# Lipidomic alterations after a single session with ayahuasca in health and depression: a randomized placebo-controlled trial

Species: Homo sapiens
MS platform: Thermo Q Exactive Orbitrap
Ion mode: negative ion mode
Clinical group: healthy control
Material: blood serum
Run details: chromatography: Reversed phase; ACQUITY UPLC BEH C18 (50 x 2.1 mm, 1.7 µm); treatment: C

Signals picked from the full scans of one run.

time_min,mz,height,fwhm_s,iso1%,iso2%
7.60,226.145,6.4e4,7,-,-
7.60,141.026,5.8e4,12,-,-
7.61,146.960,1.1e5,9,-,-
7.61,140.913,9.4e4,22,-,-
7.61,403.197,7.2e4,10,-,-
7.61,334.993,7.1e4,7,-,-
7.61,412.951,6.4e4,7,-,-
7.61,283.192,6.2e4,7,-,-
7.61,534.821,6.2e4,7,-,-
7.61,176.981,6.0e4,7,-,-
7.63,175.098,9.8e4,15,-,-
7.63,276.931,8.4e4,18,-,-
7.63,234.976,7.5e4,26,-,-
7.63,532.982,7.4e4,10,-,-
7.63,256.958,6.9e4,8,-,-
7.63,255.124,6.5e4,8,-,-
7.63,230.028,6.4e4,4,-,-
7.63,459.261,6.4e4,11,-,-
7.63,232.061,5.9e4,6,-,-
7.63,172.106,5.9e4,13,-,-
7.64,197.963,1.3e5,20,-,-
7.64,216.916,9.6e4,20,-,-
7.64,256.919,9.3e4,22,-,-
7.64,442.980,8.5e4,19,-,-
7.64,369.301,8.2e4,16,-,-
7.64,161.045,7.8e4,22,-,-
7.64,406.936,7.1e4,8,-,-
7.64,213.113,6.3e4,14,-,-
7.64,225.149,6.0e4,6,-,-
7.65,146.971,9.7e4,12,-,-
7.66,217.017,1.0e5,10,-,-
7.66,470.260,8.3e4,9,-,-
7.66,183.005,8.3e4,7,-,-
7.66,154.015,7.5e4,68,-,-
7.66,147.013,6.2e4,21,-,-
7.68,510.329,6.7e4,7,-,-
7.68,197.020,6.1e4,5,-,-
7.69,149.061,8.1e4,56,-,-
7.69,131.061,7.1e4,14,-,-
7.69,271.191,6.0e4,5,-,-
7.70,141.012,2.1e5,7,-,-
7.70,146.972,1.2e5,16,-,-
7.70,512.838,9.0e4,25,-,-
7.70,396.983,7.2e4,14,-,-
7.70,182.989,7.0e4,4,-,-
7.70,211.931,6.1e4,22,-,-
7.71,336.894,7.5e4,16,-,-
7.71,364.928,6.6e4,16,-,-
7.72,424.856,7.5e4,17,-,-
7.74,203.030,1.0e5,19,-,-
7.74,140.974,9.9e4,13,-,-
7.74,219.999,7.0e4,9,-,-
7.74,153.092,6.9e4,8,-,-
7.74,230.028,6.2e4,4,-,-
7.75,442.866,9.4e4,21,-,-
7.75,433.955,8.8e4,23,-,-
7.75,843.594,8.0e4,16,-,-
7.75,257.176,7.4e4,8,-,-
7.75,153.039,7.4e4,8,-,-
7.75,231.087,6.6e4,11,-,-
7.76,356.977,8.6e4,24,-,-
7.76,490.873,7.5e4,12,-,-
7.76,136.017,6.9e4,6,-,-
7.76,234.929,6.7e4,13,-,-
7.78,190.895,1.1e5,9,-,-
7.78,365.889,1.1e5,24,-,-
7.78,345.192,7.1e4,9,-,-
7.78,139.007,5.8e4,3,-,-
7.79,141.012,2.1e5,10,-,-
7.79,233.979,1.1e5,27,-,-
7.79,343.176,9.8e4,33,-,-
7.79,245.103,8.2e4,13,-,-
7.79,225.113,7.3e4,18,-,-
7.79,336.952,7.1e4,7,-,-
7.79,259.119,6.7e4,7,-,-
7.80,130.992,1.3e5,29,-,-
7.80,146.960,9.9e4,22,-,-
7.80,185.028,9.0e4,11,-,-
7.80,269.140,8.6e4,7,-,-
7.80,406.936,8.3e4,7,-,-
7.80,289.129,7.6e4,6,-,-
7.80,290.906,7.3e4,10,-,-
7.81,467.286,1.7e5,5,-,-
7.81,188.035,1.3e5,34,-,-
7.81,494.827,8.7e4,16,-,-
7.81,568.227,8.1e4,4,-,-
7.81,396.146,7.4e4,11,-,-
7.82,141.011,2.5e5,16,-,-
7.82,410.163,9.0e4,11,-,-
7.82,213.077,7.5e4,4,-,-
7.82,178.124,7.1e4,8,-,-
7.84,327.254,1.0e5,19,-,-
7.84,331.176,7.6e4,10,-,-
7.84,332.884,7.3e4,16,-,-
7.84,194.940,6.9e4,5,-,-
7.84,182.989,6.7e4,4,-,-
7.84,239.096,6.7e4,4,-,-
7.85,125.900,9.3e4,21,-,-
7.85,149.009,8.2e4,11,-,-
7.85,376.891,6.9e4,11,-,-
7.86,246.994,1.2e5,13,-,-
7.86,330.956,1.1e5,24,-,-
7.86,435.861,9.2e4,4,-,-
7.86,418.913,7.2e4,13,-,-
7.86,274.963,7.1e4,7,-,-
7.86,336.894,6.9e4,6,-,-
7.87,301.129,9.3e4,32,-,-
7.87,625.237,8.7e4,15,-,-
7.89,298.156,9.5e4,27,-,-
7.89,165.041,8.4e4,31,-,-
7.89,175.098,7.6e4,10,-,-
7.89,654.809,7.2e4,9,-,-
7.90,261.134,8.6e4,13,-,-
7.90,371.170,8.1e4,20,-,-
7.91,567.224,2.2e5,27,-,-
7.91,271.228,1.3e5,17,-,-
7.92,301.166,8.9e4,15,-,-
7.92,259.119,8.0e4,8,-,-
7.92,445.243,6.6e4,16,-,-
7.94,465.034,1.1e5,11,-,-
7.94,257.103,1.0e5,24,-,-
7.94,408.870,8.5e4,10,-,-
7.94,140.986,7.4e4,4,-,-
7.94,358.946,6.5e4,5,-,-
7.95,209.067,8.8e4,7,-,-
7.95,572.805,8.6e4,21,-,-
7.95,361.187,8.1e4,22,-,-
7.96,301.078,1.2e5,32,-,-
7.96,569.222,1.1e5,19,-,-
7.96,459.261,9.1e4,4,-,-
7.96,184.098,8.0e4,5,-,-
7.96,141.026,6.5e4,10,-,-
7.97,381.033,8.7e4,12,-,-
7.97,331.176,8.3e4,9,-,-
7.97,223.028,6.9e4,9,-,-
7.97,471.262,6.6e4,5,-,-
7.98,375.203,9.5e4,28,-,-
8.00,329.160,1.2e5,34,-,-
8.00,333.155,9.4e4,10,-,-
8.00,192.139,8.7e4,17,-,-
8.00,403.233,7.2e4,6,-,-
8.01,289.909,1.2e5,13,-,-
8.01,131.061,9.5e4,8,-,-
8.01,229.045,9.2e4,19,-,-
8.01,154.015,8.6e4,9,-,-
8.01,317.197,8.1e4,9,-,-
8.01,287.045,7.7e4,16,-,-
8.01,846.620,7.4e4,9,-,-
8.01,393.171,7.0e4,9,-,-
8.02,465.254,1.3e5,5,-,-
8.02,298.247,1.2e5,20,-,-
8.02,253.144,9.2e4,6,-,-
8.02,213.113,8.4e4,9,-,-
8.02,311.223,6.3e4,5,-,-
8.03,548.258,2.7e5,32,32,-
8.03,178.124,1.3e5,10,-,-
8.03,599.215,9.6e4,12,-,-
8.03,225.113,9.3e4,14,-,-
8.03,229.144,8.8e4,51,-,-
8.03,203.983,6.3e4,7,-,-
8.05,485.213,1.1e5,10,-,-
8.05,125.043,1.0e5,13,-,-
8.05,690.338,9.9e4,7,-,-
8.05,169.017,9.2e4,35,-,-
8.05,226.145,7.2e4,4,-,-
8.06,201.077,1.2e5,36,-,-
8.06,122.033,1.0e5,33,-,-
8.06,116.080,9.6e4,14,-,-
8.06,568.226,9.4e4,13,-,-
8.06,255.124,9.4e4,5,-,-
8.06,172.962,9.0e4,8,-,-
8.06,327.254,8.3e4,7,-,-
8.06,436.859,7.2e4,10,-,-
8.07,141.011,2.8e5,19,-,-
8.07,762.585,1.8e5,19,-,-
8.07,299.150,1.6e5,37,-,-
8.07,624.236,1.6e5,42,-,-
8.07,275.026,1.1e5,58,-,-
8.07,187.134,1.1e5,73,-,-
8.07,597.256,8.5e4,14,-,-
8.08,228.045,2.2e5,24,-,-
8.08,345.156,1.1e5,22,-,-
8.08,405.213,9.5e4,11,-,-
8.08,435.862,8.8e4,5,-,-
8.10,285.207,1.0e5,7,-,-
8.10,641.261,9.8e4,7,-,-
8.10,245.103,8.4e4,5,-,-
8.11,687.572,2.1e5,18,-,-
8.11,332.884,9.8e4,11,-,-
8.11,163.040,9.3e4,16,-,-
8.11,155.108,9.1e4,39,-,-
8.12,597.218,2.1e5,46,-,-
8.12,301.166,1.1e5,9,-,-
8.12,159.103,9.9e4,13,-,-
8.12,173.045,9.8e4,16,-,-
8.12,479.287,9.8e4,7,-,-
8.12,118.041,8.2e4,5,-,-
8.12,287.114,6.0e4,8,-,-
8.13,311.296,3.7e5,49,-,-
8.13,227.129,1.5e5,30,-,-
